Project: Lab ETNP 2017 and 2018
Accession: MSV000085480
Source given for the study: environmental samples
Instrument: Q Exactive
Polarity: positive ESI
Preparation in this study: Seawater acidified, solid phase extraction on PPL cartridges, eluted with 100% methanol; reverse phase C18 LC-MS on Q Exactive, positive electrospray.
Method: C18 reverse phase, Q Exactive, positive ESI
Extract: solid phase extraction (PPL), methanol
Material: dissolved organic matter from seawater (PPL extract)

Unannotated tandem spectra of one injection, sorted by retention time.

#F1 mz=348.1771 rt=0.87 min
       mz rel. int.
 348.1791       999
 331.1501       268
 330.1667        81
 290.1216        72
 289.1393       108
 213.1232        93
 195.1130        68
 136.0757        90
 136.0618        92
 110.0602        75

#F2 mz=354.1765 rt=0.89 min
       mz rel. int.
 336.1629       204
 322.1486       276
 208.1182       217
 176.0919       999
 160.0970       382
 111.0440       274
 110.0600       246
 101.0598       214
  98.0601       213
  86.0601       224

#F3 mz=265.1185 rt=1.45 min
       mz rel. int.
 265.1203       999
 248.0918        23
 247.1076       175
 247.0709        24
 221.1277        26
 219.1133        48
 205.0972        17
 203.1163        23
 177.1022        17
 122.0713        42

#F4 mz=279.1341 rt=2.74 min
       mz rel. int.
 279.1356       999
 262.1439        54
 262.1079        37
 261.1236       172
 261.0873        35
 247.1080        44
 233.1303        45
 217.1340        30
 202.1238        30
 163.0868       226

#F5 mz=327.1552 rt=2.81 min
       mz rel. int.
 327.1580       999
 310.1295       358
 309.1442       340
 309.1061       237
 295.1285       224
 282.1336       137
 208.0971       115
 194.1176       125
 180.1021       372
 124.0759       188

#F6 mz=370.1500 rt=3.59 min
       mz rel. int.
 370.1520       875
 353.1230       943
 352.1405       559
 338.1244       536
 335.1494       494
 335.1129       999
 317.1022       526
 296.1121       665
 289.1069       622
 252.1229       930

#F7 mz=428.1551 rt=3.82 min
       mz rel. int.
 428.1505       712
 411.1235       568
 393.1566       568
 393.1179       999
 375.1451       553
 375.1070       524
 365.1239       516
 347.1128       687
 329.1384       371
 301.1064       344

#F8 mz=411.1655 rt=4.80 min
       mz rel. int.
 411.1715       952
 393.1603       999
 379.1487       924
 375.1456       766
 333.1347       779
 315.1233       879
 287.1282       820
 273.1126       814
 255.1016       770
 227.1071       802

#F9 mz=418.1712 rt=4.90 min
       mz rel. int.
 383.1336       999
 369.1174       549
 365.1230       721
 355.1390       596
 351.1074       850
 337.1278       802
 323.1122       929
 305.1017       855
 277.1069       654
 259.0964       526

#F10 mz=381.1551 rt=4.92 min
       mz rel. int.
 381.1605       999
 363.1443       819
 349.1378       971
 345.1340       480
 317.1395       524
 303.1240       622
 285.1125       519
 257.1173       572
 243.1014       646
 215.1065       596

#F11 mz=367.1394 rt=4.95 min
       mz rel. int.
 367.1433       999
 349.1310       866
 335.1203       802
 303.1236       734
 289.1080       793
 261.1125       652
 243.1015       710
 229.1220       626
 229.0862       699
 215.1068       652

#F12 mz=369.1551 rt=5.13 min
       mz rel. int.
 352.1433       651
 351.1450       696
 333.1331       620
 291.1230       902
 273.1121       999
 259.0966       700
 245.1170       879
 231.1017       902
 203.1065       669
 189.0909       615

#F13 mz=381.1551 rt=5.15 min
       mz rel. int.
 381.1590       999
 363.1460       906
 349.1369       829
 331.1211       613
 317.1389       670
 303.1233       805
 285.1120       762
 257.1173       765
 243.1013       619
 215.1069       619

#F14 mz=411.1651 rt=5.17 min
       mz rel. int.
 393.1570       935
 379.1465       929
 361.1301       838
 347.1517       728
 333.1349       999
 315.1227       993
 287.1277       980
 273.1125       950
 255.1020       784
 227.1068       756

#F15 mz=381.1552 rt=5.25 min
       mz rel. int.
 381.1589       918
 363.1442       995
 349.1355       740
 317.1397       837
 303.1234       834
 285.1124       703
 257.1169       804
 243.1015       812
 215.1068       789
 105.0700       999

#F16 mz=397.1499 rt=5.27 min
       mz rel. int.
 397.1455       756
 379.1339       795
 347.1137       771
 319.1186       895
 301.1073       849
 273.1125       999
 259.0958       739
 231.1016       716
 227.1066       717
 213.0914       791

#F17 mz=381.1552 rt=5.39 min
       mz rel. int.
 381.1572       943
 363.1454       941
 349.1345       834
 317.1389       726
 303.1227       999
 285.1121       862
 257.1169       872
 243.1014       891
 229.1225       613
 215.1070       824

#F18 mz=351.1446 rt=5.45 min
       mz rel. int.
 351.1472       999
 333.1345       843
 305.1385       626
 287.1281       570
 273.1126       842
 245.1165       644
 231.1012       589
 227.1069       685
 213.0912       581
 185.0960       565

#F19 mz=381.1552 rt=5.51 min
       mz rel. int.
 381.1583       971
 363.1455       869
 317.1390       781
 303.1230       999
 285.1124       791
 275.1283       713
 257.1171       763
 243.1014       734
 229.1225       671
 215.1066       812

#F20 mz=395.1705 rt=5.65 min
       mz rel. int.
 395.1739       999
 377.1626       921
 363.1508       810
 359.1491       750
 331.1542       749
 317.1388       984
 299.1276       993
 271.1328       833
 257.1174       997
 229.1226       756

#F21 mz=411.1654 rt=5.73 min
       mz rel. int.
 361.1288       786
 347.1497       674
 333.1336       977
 315.1226       984
 287.1280       981
 273.1124       999
 269.1173       712
 255.1016       831
 227.1072       756
 213.0913       678

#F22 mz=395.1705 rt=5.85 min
       mz rel. int.
 395.1747       910
 377.1598       851
 345.1342       761
 331.1545       692
 317.1392       999
 303.1235       679
 299.1278       820
 285.1121       699
 271.1329       899
 257.1173       856

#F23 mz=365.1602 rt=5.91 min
       mz rel. int.
 347.1497       889
 301.1434       613
 287.1284       999
 269.1175       608
 259.1331       695
 245.1173       689
 241.1221       766
 217.1224       636
 199.1119       600
 185.0962       621

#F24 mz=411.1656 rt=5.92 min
       mz rel. int.
 411.1675       517
 347.1498       542
 333.1339       779
 315.1228       999
 301.1436       549
 287.1280       567
 273.1123       722
 255.1016       594
 227.1075       650
 213.0916       575

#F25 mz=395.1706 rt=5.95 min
       mz rel. int.
 395.1727       912
 377.1596       814
 363.1482       762
 359.1490       654
 331.1544       659
 317.1388       999
 299.1276       936
 271.1330       828
 257.1173       779
 229.1223       779

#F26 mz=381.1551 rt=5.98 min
       mz rel. int.
 381.1516       765
 363.1445       646
 349.1300       636
 331.1177       696
 303.1228       999
 285.1122       733
 257.1175       749
 243.1018       863
 229.1223       597
 215.1069       711

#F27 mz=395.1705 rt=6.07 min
       mz rel. int.
 395.1728       905
 377.1588       844
 345.1344       686
 331.1543       755
 317.1386       946
 299.1275       999
 285.1119       627
 271.1328       818
 257.1173       875
 229.1224       774

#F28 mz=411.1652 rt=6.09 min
       mz rel. int.
 411.1675       759
 361.1262       702
 333.1337       999
 315.1224       951
 301.1072       821
 287.1280       811
 273.1122       827
 255.1019       770
 227.1070       810
 213.0911       661

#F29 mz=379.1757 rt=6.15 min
       mz rel. int.
 379.1780       893
 361.1661       951
 315.1593       679
 301.1434       999
 287.1279       580
 283.1328       649
 255.1380       822
 255.1020       562
 241.1228       743
 227.1070       550

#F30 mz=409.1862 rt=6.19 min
       mz rel. int.
 409.1908       887
 391.1793       904
 359.1505       829
 331.1543       991
 317.1388       826
 313.1437       983
 299.1275       794
 285.1485       869
 271.1328       999
 271.0968       859

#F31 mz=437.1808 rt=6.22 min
       mz rel. int.
 419.1666       619
 405.1584       618
 387.1430       600
 359.1500       999
 341.1383       693
 313.1433       715
 299.1275       815
 281.1171       614
 253.1225       694
 239.1073       597

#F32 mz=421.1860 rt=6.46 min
       mz rel. int.
 421.1885       999
 403.1779       672
 343.1547       741
 325.1435       609
 311.1274       488
 297.1485       670
 283.1327       694
 269.1172       512
 241.1227       476
 227.1078       527

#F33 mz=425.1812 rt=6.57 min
       mz rel. int.
 375.1424       749
 347.1496       745
 329.1382       999
 315.1225       903
 301.1433       819
 287.1278       912
 269.1172       715
 255.1016       662
 241.1230       771
 227.1071       954

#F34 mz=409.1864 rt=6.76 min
       mz rel. int.
 409.1895       728
 391.1761       770
 377.1617       667
 359.1491       785
 331.1541       999
 313.1430       847
 299.1276       774
 285.1479       759
 271.1326       859
 257.1172       701

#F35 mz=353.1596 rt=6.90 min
       mz rel. int.
 353.1571       999
 275.1272       167
 261.1118       126
 247.0960       115
 243.1014       116
 233.1172       129
 215.1069       173
 201.0909       112
 187.1118       121
 173.0960       116

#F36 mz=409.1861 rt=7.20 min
       mz rel. int.
 359.1489       695
 331.1540       891
 317.1388       707
 313.1434       942
 299.1276       959
 285.1484       831
 271.1329       999
 257.1173       693
 243.1382       607
 229.1226       646

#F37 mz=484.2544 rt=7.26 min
       mz rel. int.
 449.1741       999
 435.1612       728
 417.1481       786
 389.1583       765
 375.1436       492
 371.1463       577
 357.1330       732
 343.1537       473
 329.1378       641
 311.1268       588

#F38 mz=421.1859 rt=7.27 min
       mz rel. int.
 421.1898       999
 403.1713       460
 371.1472       413
 343.1541       666
 329.1383       423
 325.1429       520
 311.1273       437
 297.1483       467
 283.1320       469
 241.1219       425

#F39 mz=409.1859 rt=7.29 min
       mz rel. int.
 391.1754       571
 377.1597       622
 359.1494       625
 331.1538       999
 317.1390       637
 313.1431       663
 299.1275       720
 285.1483       691
 271.1328       901
 243.1379       590

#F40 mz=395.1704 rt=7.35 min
       mz rel. int.
 395.1672       999
 377.1558       591
 317.1382       920
 303.1223       624
 299.1275       589
 285.1120       827
 271.1325       637
 257.1171       817
 229.1221       755
 215.1067       701

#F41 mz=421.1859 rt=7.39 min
       mz rel. int.
 421.1890       999
 389.1593       449
 361.1640       374
 343.1538       510
 329.1387       452
 311.1270       519
 301.1431       395
 283.1325       487
 269.1169       394
 241.1223       430

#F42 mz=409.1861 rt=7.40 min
       mz rel. int.
 391.1740       689
 377.1598       780
 359.1490       763
 331.1537       914
 317.1388       766
 313.1433       663
 299.1273       809
 285.1483       678
 271.1325       999
 257.1171       715

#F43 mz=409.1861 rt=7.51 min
       mz rel. int.
 359.1486       787
 331.1541       999
 317.1387       762
 313.1431       777
 299.1277       834
 285.1478       745
 271.1328       965
 257.1174       778
 229.1221       777
 211.1117       691

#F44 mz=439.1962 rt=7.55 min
       mz rel. int.
 361.1651       695
 343.1540       736
 329.1380       999
 311.1269       619
 301.1430       797
 287.1276       617
 283.1328       821
 269.1167       665
 241.1223       630
 227.1074       642

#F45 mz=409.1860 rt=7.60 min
       mz rel. int.
 409.1905       911
 377.1583       734
 359.1490       858
 331.1539       965
 317.1388       813
 313.1431       775
 299.1274       949
 285.1481       751
 271.1326       999
 257.1175       853

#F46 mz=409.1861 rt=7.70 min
       mz rel. int.
 409.1893       838
 377.1584       587
 331.1537       931
 317.1386       872
 313.1432       728
 299.1273       999
 271.1328       818
 257.1169       652
 229.1226       692
 211.1118       626

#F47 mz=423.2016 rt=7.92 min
       mz rel. int.
 423.2043       932
 391.1769       895
 373.1630       932
 345.1699       999
 331.1539       831
 327.1595       814
 285.1481       945
 271.1326       908
 267.1382       985
 253.1234       834

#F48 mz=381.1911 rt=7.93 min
       mz rel. int.
 349.1649       799
 331.1538       806
 321.1694       636
 303.1584       925
 289.1429       789
 285.1478       800
 271.1325       975
 243.1378       999
 229.1226       835
 215.1071       719

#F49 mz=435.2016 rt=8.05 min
       mz rel. int.
 417.1845       683
 403.1776       836
 385.1625       738
 375.1810       722
 357.1697       999
 339.1588       687
 325.1429       686
 297.1484       788
 283.1328       647
 107.0857       701

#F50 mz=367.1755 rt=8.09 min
       mz rel. int.
 367.1729       563
 335.1490       595
 307.1542       621
 289.1432       773
 275.1277       740
 257.1171       667
 243.1380       688
 229.1225       999
 215.1069       702
 187.1118       740

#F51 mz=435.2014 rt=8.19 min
       mz rel. int.
 403.1770       687
 385.1622       648
 357.1694       773
 343.1544       714
 339.1589       741
 325.1430       700
 297.1482       999
 283.1325       602
 269.1524       717
 237.1285       658

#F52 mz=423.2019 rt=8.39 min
       mz rel. int.
 391.1752       665
 373.1645       668
 345.1695       999
 331.1533       659
 313.1432       999
 285.1488       864
 271.1331       690
 267.1372       714
 253.1226       667
 225.1279       658

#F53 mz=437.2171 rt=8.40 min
       mz rel. int.
 437.2225       999
 405.1961       749
 387.1816       842
 359.1869       822
 341.1744       780
 327.1586       864
 271.1327       863
 267.1371       828
 239.1080       729
 123.0808       755

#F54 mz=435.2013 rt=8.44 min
       mz rel. int.
 435.2068       999
 403.1769       189
 357.1698       238
 343.1543       159
 325.1434       158
 297.1485       189
 199.1119       158
 195.1171       164
 145.1010       156
 119.0857       162

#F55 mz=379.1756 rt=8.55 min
       mz rel. int.
 379.1721       999
 329.1749       604
 301.1429       648
 287.1273       644
 273.1485       639
 259.1325       600
 255.1380       588
 241.1225       749
 227.1076       698
 199.1116       618

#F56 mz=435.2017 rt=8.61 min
       mz rel. int.
 435.2044       999
 357.1699       181
 343.1533       168
 325.1426       177
 315.1585       165
 311.1638       176
 297.1483       246
 283.1333       166
 269.1536       170
 107.0854       169

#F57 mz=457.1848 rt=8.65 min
       mz rel. int.
 409.1914       897
 391.1758       752
 363.1834       663
 359.1479       772
 349.1646       739
 331.1538       999
 313.1428       619
 299.1278       680
 289.1438       694
 271.1329       722

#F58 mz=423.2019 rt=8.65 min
       mz rel. int.
 391.1749       758
 345.1700       816
 331.1543       860
 327.1591       614
 313.1427       958
 285.1483       999
 271.1326       782
 253.1240       694
 243.1375       720
 225.1276       618

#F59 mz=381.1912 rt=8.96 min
       mz rel. int.
 381.1936       744
 349.1650       924
 331.1541       777
 303.1593       739
 289.1434       894
 271.1327       901
 257.1175       659
 243.1384       948
 229.1222       999
 187.1117       715

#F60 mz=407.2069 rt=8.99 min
       mz rel. int.
 375.1804       989
 357.1692       829
 347.1864       801
 329.1744       751
 315.1584       999
 311.1638       658
 297.1481       771
 283.1329       695
 269.1532       819
 227.1071       663

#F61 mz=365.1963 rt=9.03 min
       mz rel. int.
 365.1992       659
 347.1837       646
 333.1694       830
 315.1583       716
 305.1750       591
 287.1641       999
 273.1485       602
 245.1168       530
 227.1427       564
 171.1169       612

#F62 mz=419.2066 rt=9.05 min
       mz rel. int.
 419.2108       999
 401.2513       503
 387.1810       334
 341.1754       295
 327.1588       310
 281.1535       304
 135.0801       310
 125.0962       532
 107.0853       424
  97.1010       404

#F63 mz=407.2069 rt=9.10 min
       mz rel. int.
 407.2116       999
 375.1808       554
 357.1697       426
 329.1750       621
 315.1591       507
 311.1634       364
 297.1482       524
 255.1383       397
 199.1122       346
 171.1168       376

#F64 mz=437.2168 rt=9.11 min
       mz rel. int.
 387.1813       698
 359.1852       710
 345.1696       793
 334.2740       999
 327.1588       990
 299.1638       654
 295.1326       724
 281.1537       669
 243.1387       666
 107.0858       856

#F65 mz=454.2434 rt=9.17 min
       mz rel. int.
 419.2074       897
 405.1938       931
 387.1806       826
 377.1965       481
 373.1644       484
 359.1853       999
 327.1589       834
 299.1634       474
 281.1528       500
 184.0736       749

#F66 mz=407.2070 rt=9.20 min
       mz rel. int.
 407.2110       999
 375.1813       471
 357.1697       399
 329.1753       485
 315.1587       405
 297.1482       532
 283.1330       405
 269.1534       456
 255.1377       459
 241.1223       398

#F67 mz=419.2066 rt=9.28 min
       mz rel. int.
 419.2105       999
 401.1911       282
 387.1786       346
 359.1857       271
 341.1744       305
 327.1595       257
 309.1479       258
 281.1535       278
 267.1383       231
 173.0963       253

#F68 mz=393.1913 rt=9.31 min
       mz rel. int.
 393.1866       999
 361.1644       436
 315.1592       619
 301.1434       557
 283.1329       540
 273.1485       544
 255.1384       592
 241.1223       576
 213.1272       453
  81.0700       599

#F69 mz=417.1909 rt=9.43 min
       mz rel. int.
 417.1857       999
 399.1736       252
 385.2063       133
 339.1934       129
 331.1534       215
 325.1775       110
 297.1464       115
 285.1478       310
 171.1167       111
 107.0856       144

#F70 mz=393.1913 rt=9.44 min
       mz rel. int.
 393.1873       999
 361.1647       457
 333.1695       397
 315.1588       423
 301.1435       600
 283.1327       416
 273.1485       414
 255.1380       559
 241.1224       499
 119.0857       430

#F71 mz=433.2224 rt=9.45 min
       mz rel. int.
 401.1941       878
 383.1830       833
 355.1898       999
 341.1741       879
 337.1797       760
 295.1687       747
 161.0961       734
 133.1014       876
 119.0857       833
  93.0700       747

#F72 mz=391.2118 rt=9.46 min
       mz rel. int.
 391.2169       761
 359.1863       492
 341.1750       536
 331.1907       455
 313.1796       499
 299.1642       503
 281.1533       466
 271.1682       407
 239.1435       407
 149.0235       999

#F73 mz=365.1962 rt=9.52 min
       mz rel. int.
 365.1983       761
 333.1697       771
 315.1586       668
 287.1638       999
 273.1486       887
 255.1378       557
 245.1536       587
 171.1172       549
 157.1013       528
 119.0855       590

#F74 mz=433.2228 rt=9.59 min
       mz rel. int.
 433.2291       999
 401.1981       433
 355.1900       387
 341.1743       384
 323.1627       315
 309.1837       311
 295.1685       435
 281.1530       362
 159.1174       305
 119.0854       344

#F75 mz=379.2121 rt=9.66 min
       mz rel. int.
 379.2167       681
 361.2020       773
 347.1863       774
 329.1744       879
 301.1796       999
 287.1638       799
 287.1277       674
 269.1535       728
 241.1228       592
 227.1427       599

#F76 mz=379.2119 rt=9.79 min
       mz rel. int.
 361.2000       710
 347.1858       734
 329.1744       887
 301.1794       885
 287.1639       814
 269.1534       999
 241.1595       713
 199.1114       608
 171.1166       630
 119.0857       616

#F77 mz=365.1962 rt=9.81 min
       mz rel. int.
 365.1992       786
 333.1689       906
 315.1584       753
 305.1744       740
 293.1744       999
 287.1637       933
 213.1269       721
 185.1322       718
 155.1066       794
 151.1117       738

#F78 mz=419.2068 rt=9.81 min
       mz rel. int.
 419.2031       999
 387.1758       262
 225.1275       251
 173.0960       265
 159.1170       249
 149.0964       247
 109.0649       266
 107.0855       301
  95.0855       269
  93.0698       261

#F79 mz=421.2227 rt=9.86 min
       mz rel. int.
 389.1941       999
 329.1754       767
 311.1638       906
 283.1692       776
 269.1534       745
 187.1114       668
 173.0965       668
 157.1015       667
 133.1010       764
 107.0854       875

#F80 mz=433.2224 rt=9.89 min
       mz rel. int.
 433.2261       999
 401.1932       337
 187.1120       244
 171.1167       249
 133.1008       288
 121.1012       269
 119.0858       338
 109.0647       296
 107.0856       249
  95.0855       248

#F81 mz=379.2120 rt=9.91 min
       mz rel. int.
 379.2156       705
 347.1850       999
 329.1748       814
 301.1796       882
 287.1635       909
 269.1534       786
 241.1587       649
 227.1435       739
 119.0854       701
 107.0856       637

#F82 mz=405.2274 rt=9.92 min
       mz rel. int.
 373.2014       690
 355.1906       808
 345.2064       602
 327.1949       648
 313.1791       999
 253.1584       581
 253.1234       585
 239.1422       696
 121.1010       575
  95.0855       605

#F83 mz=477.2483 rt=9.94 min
       mz rel. int.
 187.1114       946
 161.0960       840
 149.0963       833
 133.1013       808
 123.0806       849
 121.1015       999
 119.0855       990
 109.0648       818
 107.0855       979
  95.0854       791

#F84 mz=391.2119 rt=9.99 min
       mz rel. int.
 391.2141       815
 359.1850       784
 341.1741       493
 313.1795       566
 299.1636       538
 281.1533       465
 267.1377       388
 239.1434       427
 149.0234       999
 121.1011       429

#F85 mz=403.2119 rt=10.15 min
       mz rel. int.
 403.2080       999
 371.1847       349
 311.1635       297
 293.1532       207
 171.1169       240
 121.0649       281
 119.0855       233
 109.1015       212
 105.0699       214
  95.0855       236

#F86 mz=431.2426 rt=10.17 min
       mz rel. int.
 399.2216       805
 353.2104       749
 145.1011       697
 133.1012       919
 119.0854       999
 109.1013       713
 107.0855       789
 105.0700       706
  95.0854       721
  81.0701       715

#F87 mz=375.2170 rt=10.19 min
       mz rel. int.
 375.2201       999
 343.1905       734
 315.1953       401
 297.1846       412
 283.1688       515
 269.1533       328
 199.1111       315
 171.1166       337
 159.1167       307
  95.0856       317

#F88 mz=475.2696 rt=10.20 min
       mz rel. int.
 475.2719       855
 171.1163       855
 159.1160       748
 145.1011       808
 121.1010       811
 119.0857       910
 109.1012       610
 107.0854       999
 105.0700       694
  95.0857       824

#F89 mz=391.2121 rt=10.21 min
       mz rel. int.
 359.2266       898
 327.1957       452
 313.1794       479
 299.1644       625
 257.1535       522
 197.1320       579
 157.1012       447
 149.0234       999
 119.0855       452
 107.0856       485

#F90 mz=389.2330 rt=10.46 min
       mz rel. int.
 389.2346       999
 371.2227       267
 357.2066       328
 339.1956       328
 315.1959       256
 297.1848       365
 255.1750       284
 197.1328       220
 171.1174       230
 133.1012       220

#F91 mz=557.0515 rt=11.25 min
       mz rel. int.
 395.2002       349
 339.1389       210
 275.0252       802
 273.0273       773
 198.9941       878
 196.9962       999
 194.1092       901
 193.1014       250
 179.0855       413
 165.0703       250

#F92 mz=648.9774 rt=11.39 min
       mz rel. int.
 648.9813       172
 617.2394       535
 585.2144       171
 569.0516       513
 567.0528       220
 557.2184       999
 541.0565       199
 512.9879       444
 510.9889       215
 487.1267       252

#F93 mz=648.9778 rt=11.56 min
       mz rel. int.
 569.0511       459
 512.9886       999
 510.9896       457
 489.1259       252
 487.1261       435
 428.1143       252
 349.1964       289
 334.1716       341
 276.9046       289
 237.0912       293

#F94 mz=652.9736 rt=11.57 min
       mz rel. int.
 571.0485       651
 543.0544       230
 514.9862       999
 489.1255       552
 433.0618       275
 430.1100       278
 354.9334       224
 349.1962       281
 334.1719       341
 278.9019       407

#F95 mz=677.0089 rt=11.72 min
       mz rel. int.
 597.0831       999
 595.0820       390
 569.0875       584
 541.0208       779
 539.0222       464
 517.1564       371
 515.1582       888
 459.0950       374
 198.9936       483
 196.9960       779

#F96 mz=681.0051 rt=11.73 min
       mz rel. int.
 599.0812       717
 571.0846       337
 543.0181       775
 517.1567       585
 461.0936       317
 445.0635       259
 362.2028       119
 357.0678       235
 345.0309       264
 198.9939       999
